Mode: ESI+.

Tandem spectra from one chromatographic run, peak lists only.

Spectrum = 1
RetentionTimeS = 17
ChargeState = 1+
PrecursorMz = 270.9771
(234.981, 19), (225.035, 16)
(214.056, 11), (214.006, 15)
(212.999, 10), (203.053, 48)
(203.015, 21), (165.013, 48)
(140.068, 53), (136.006, 13)
(135.003, 1000), (116.992, 42)
(104.992, 210), (96.922, 157)
(90.977, 34), (82.945, 58)
(80.948, 80)

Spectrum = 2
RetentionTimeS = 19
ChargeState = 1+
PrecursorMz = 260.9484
(203.053, 53), (203.015, 182)
(200.975, 15), (198.974, 10)
(149.019, 28), (143.032, 25)
(142.983, 27), (140.032, 13)
(135.003, 346), (105.003, 33)
(104.107, 23), (87.977, 48)
(82.945, 103), (80.948, 1000)
(76.076, 18), (62.982, 19)

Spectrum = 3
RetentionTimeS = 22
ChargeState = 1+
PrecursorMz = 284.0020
(226.045, 1000), (216.905, 48)
(201.004, 125), (198.967, 62)
(184.993, 110), (182.995, 68)
(164.920, 553), (154.941, 30)
(154.084, 83), (153.041, 66)
(152.057, 141), (151.062, 65)
(149.018, 517), (147.003, 96)
(116.966, 52), (103.013, 82)
(86.096, 47), (62.982, 93)

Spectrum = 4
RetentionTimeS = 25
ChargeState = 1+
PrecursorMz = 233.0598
(233.060, 86), (207.045, 53)
(191.049, 484), (183.044, 24)
(176.066, 619), (165.071, 73)
(165.034, 1000), (164.993, 91)
(164.921, 111), (163.018, 60)
(147.023, 305), (139.018, 59)
(132.987, 40), (123.023, 519)
(97.008, 59), (96.922, 62)
(86.096, 24), (84.960, 42)

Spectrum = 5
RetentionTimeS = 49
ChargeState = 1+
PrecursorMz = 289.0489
(289.050, 23), (279.065, 403)
(262.059, 49), (261.054, 1000)
(244.027, 22), (243.043, 64)
(237.908, 34), (235.075, 128)
(233.060, 41), (217.065, 225)
(215.049, 78), (210.044, 24)
(206.049, 42), (192.033, 121)
(174.022, 56), (90.976, 43)
(84.960, 60), (56.965, 59)

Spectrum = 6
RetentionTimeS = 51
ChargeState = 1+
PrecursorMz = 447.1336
(447.134, 118), (430.108, 100)
(402.111, 38), (316.061, 35)
(283.036, 23), (280.067, 26)
(279.065, 378), (262.057, 36)
(261.054, 1000), (249.060, 36)
(243.043, 32), (235.075, 78)
(233.060, 24), (217.065, 142)
(215.049, 31), (192.033, 73)
(188.071, 20), (141.870, 19)

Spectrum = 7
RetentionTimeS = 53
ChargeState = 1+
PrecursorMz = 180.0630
(180.064, 69), (174.985, 408)
(157.974, 196), (145.049, 54)
(139.982, 250), (139.963, 208)
(129.979, 363), (128.951, 47)
(119.049, 52), (111.968, 1000)
(108.043, 43), (99.044, 40)
(85.028, 130), (70.942, 65)
(65.085, 36), (56.965, 58)

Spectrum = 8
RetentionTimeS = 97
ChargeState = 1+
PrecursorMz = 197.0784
(197.079, 115), (179.069, 57)
(174.985, 1000), (144.966, 111)
(134.061, 65), (126.955, 53)
(114.970, 52), (93.069, 44)
(85.028, 46), (84.930, 48)
(72.892, 48), (57.031, 37)
(57.015, 36)

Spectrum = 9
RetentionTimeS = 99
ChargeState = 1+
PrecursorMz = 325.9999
(320.995, 92), (302.985, 379)
(298.936, 51), (291.971, 49)
(274.905, 212), (241.038, 512)
(223.028, 1000), (210.148, 51)
(205.018, 82), (96.005, 54)

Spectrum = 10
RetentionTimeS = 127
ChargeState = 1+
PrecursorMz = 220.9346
(198.001, 28), (175.059, 36)
(174.985, 128), (174.055, 179)
(161.059, 40), (146.060, 47)
(123.117, 37), (93.026, 30)
(90.977, 1000), (89.939, 33)
(62.014, 24), (56.965, 32)

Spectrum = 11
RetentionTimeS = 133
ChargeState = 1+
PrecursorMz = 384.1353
(384.136, 99), (340.146, 29)
(325.121, 34), (324.113, 33)
(310.097, 75), (298.071, 60)
(297.066, 1000), (281.070, 97)
(212.104, 101), (192.056, 358)
(191.049, 150)

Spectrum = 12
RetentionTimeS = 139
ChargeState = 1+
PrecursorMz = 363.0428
(363.043, 531), (354.061, 86)
(353.059, 1000), (336.049, 19)
(335.048, 354), (323.052, 15)
(317.036, 79), (289.097, 45)
(278.011, 21), (271.087, 38)
(226.050, 136), (208.039, 287)
(198.054, 41), (180.044, 57)
(84.960, 74), (84.911, 11)

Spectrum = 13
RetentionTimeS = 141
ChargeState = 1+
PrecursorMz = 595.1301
(485.301, 148), (353.060, 33)
(318.050, 108), (317.047, 1000)
(309.744, 29), (272.268, 26)
(248.751, 28), (173.871, 29)
(162.012, 28), (124.143, 25)

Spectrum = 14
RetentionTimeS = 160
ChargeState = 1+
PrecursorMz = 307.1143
(307.115, 1000), (292.085, 64)
(276.323, 68), (268.999, 64)
(240.926, 61), (219.923, 70)
(155.176, 71), (84.045, 105)
(66.983, 57)

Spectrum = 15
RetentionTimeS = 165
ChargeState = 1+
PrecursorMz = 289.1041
(289.104, 1000), (266.911, 30)
(265.902, 29), (255.920, 30)
(248.901, 34), (238.915, 43)
(237.908, 138), (227.200, 27)
(220.934, 77), (220.905, 31)
(192.911, 37), (148.112, 65)
(146.813, 18), (135.116, 18)
(90.977, 403), (84.960, 26)
(82.079, 16)

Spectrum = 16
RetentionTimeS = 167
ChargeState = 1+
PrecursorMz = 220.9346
(193.038, 102), (175.028, 243)
(174.985, 181), (137.095, 29)
(105.070, 93), (90.977, 1000)
(81.959, 24), (56.965, 43)

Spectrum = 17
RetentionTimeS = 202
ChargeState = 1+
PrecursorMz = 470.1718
(470.172, 73), (396.133, 89)
(384.107, 55), (383.103, 1000)
(367.110, 69), (298.140, 50)
(282.906, 57), (255.887, 46)
(216.093, 40), (212.149, 40)
(192.057, 165), (191.049, 265)
(150.023, 43), (123.142, 37)
(74.970, 32)

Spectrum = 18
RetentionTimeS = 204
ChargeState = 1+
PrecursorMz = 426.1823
(426.186, 148), (382.196, 22)
(367.170, 29), (366.160, 29)
(352.145, 228), (340.118, 125)
(339.114, 1000), (323.118, 103)
(254.150, 36), (250.939, 25)
(232.928, 73), (192.056, 432)
(191.049, 125), (174.915, 16)
(148.080, 19), (50.077, 19)

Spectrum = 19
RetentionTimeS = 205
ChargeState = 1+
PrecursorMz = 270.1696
(270.168, 679), (253.164, 66)
(252.159, 1000), (234.149, 144)
(219.138, 173), (206.154, 964)
(191.143, 168), (182.081, 86)
(180.139, 212), (164.071, 317)
(150.091, 77), (136.076, 726)
(135.003, 76), (101.023, 503)
(98.096, 320), (95.086, 80)
(93.070, 75), (81.070, 73)

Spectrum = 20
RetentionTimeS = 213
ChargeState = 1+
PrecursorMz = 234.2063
(234.207, 1000), (228.961, 270)
(210.951, 771), (206.978, 64)
(196.788, 55), (188.969, 53)
(186.185, 500), (170.957, 64)
(136.007, 56), (131.975, 54)
(119.049, 77), (118.086, 63)
(117.998, 237), (113.963, 77)
(102.970, 83), (99.987, 125)
(84.960, 440), (58.961, 121)

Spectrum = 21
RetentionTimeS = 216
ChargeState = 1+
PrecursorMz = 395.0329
(395.034, 35), (386.052, 77)
(385.049, 1000), (370.025, 104)
(369.020, 11), (368.042, 44)
(367.039, 623), (355.044, 23)
(352.016, 43), (349.028, 62)
(306.064, 13)

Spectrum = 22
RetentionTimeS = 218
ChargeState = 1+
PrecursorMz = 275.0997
(275.100, 1000), (250.938, 78)
(243.098, 44), (238.965, 19)
(232.928, 102), (228.961, 155)
(211.984, 22), (210.951, 200)
(176.938, 23), (158.928, 23)
(149.059, 23), (140.931, 19)
(139.048, 161), (117.998, 18)
(99.987, 19), (95.086, 19)
(84.960, 91), (55.949, 15)

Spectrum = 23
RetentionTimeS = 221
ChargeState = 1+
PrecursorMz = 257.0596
(252.055, 17), (250.939, 15)
(235.008, 16), (234.044, 47)
(232.928, 31), (230.041, 23)
(229.038, 478), (212.032, 32)
(211.028, 1000), (193.017, 68)
(176.938, 19), (175.006, 15)
(140.068, 148), (119.049, 36)
(84.960, 17), (56.965, 58)

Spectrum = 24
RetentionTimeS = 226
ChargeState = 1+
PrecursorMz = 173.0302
(173.030, 10), (150.014, 1000)
(149.941, 36), (148.977, 106)
(132.004, 159), (130.966, 55)
(130.039, 53), (125.961, 43)
(122.019, 572), (107.950, 23)
(104.009, 10), (99.003, 98)
(97.008, 19), (95.086, 21)
(86.096, 11), (84.960, 11)
(72.081, 27)

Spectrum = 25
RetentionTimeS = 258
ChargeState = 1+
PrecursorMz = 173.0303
(173.030, 11), (150.014, 1000)
(149.941, 22), (148.977, 97)
(132.004, 177), (130.966, 41)
(130.040, 65), (125.961, 28)
(122.019, 611), (107.950, 22)
(99.003, 106), (97.008, 24)
(86.097, 20), (72.081, 29)

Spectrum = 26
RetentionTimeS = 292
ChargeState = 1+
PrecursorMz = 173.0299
(173.030, 20), (150.014, 1000)
(149.940, 63), (148.977, 105)
(132.004, 167), (130.966, 43)
(130.039, 50), (125.961, 29)
(122.019, 570), (107.950, 25)
(100.112, 11), (99.003, 92)
(97.008, 20), (90.903, 11)
(89.940, 11), (86.097, 24)
(72.081, 30)

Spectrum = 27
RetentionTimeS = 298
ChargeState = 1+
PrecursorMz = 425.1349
(425.135, 1000), (334.911, 61)
(288.922, 291), (220.935, 463)
(193.875, 58), (158.070, 59)
(90.977, 939)

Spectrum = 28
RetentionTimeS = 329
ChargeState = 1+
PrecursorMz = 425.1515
(425.149, 766), (330.931, 49)
(288.921, 327), (220.935, 591)
(90.977, 1000), (63.017, 32)

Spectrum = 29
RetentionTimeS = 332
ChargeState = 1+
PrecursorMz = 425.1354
(425.135, 447), (288.921, 281)
(220.935, 462), (209.857, 48)
(204.933, 71), (154.039, 36)
(90.977, 1000), (88.888, 38)
(80.948, 47), (77.913, 41)
(50.951, 30)

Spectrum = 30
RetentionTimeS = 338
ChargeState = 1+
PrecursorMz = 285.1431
(285.143, 914), (132.987, 63)
(123.081, 14), (119.049, 91)
(104.992, 130), (95.086, 20)
(89.078, 11), (88.997, 57)
(80.948, 21), (62.982, 1000)
(58.046, 12), (55.992, 11)
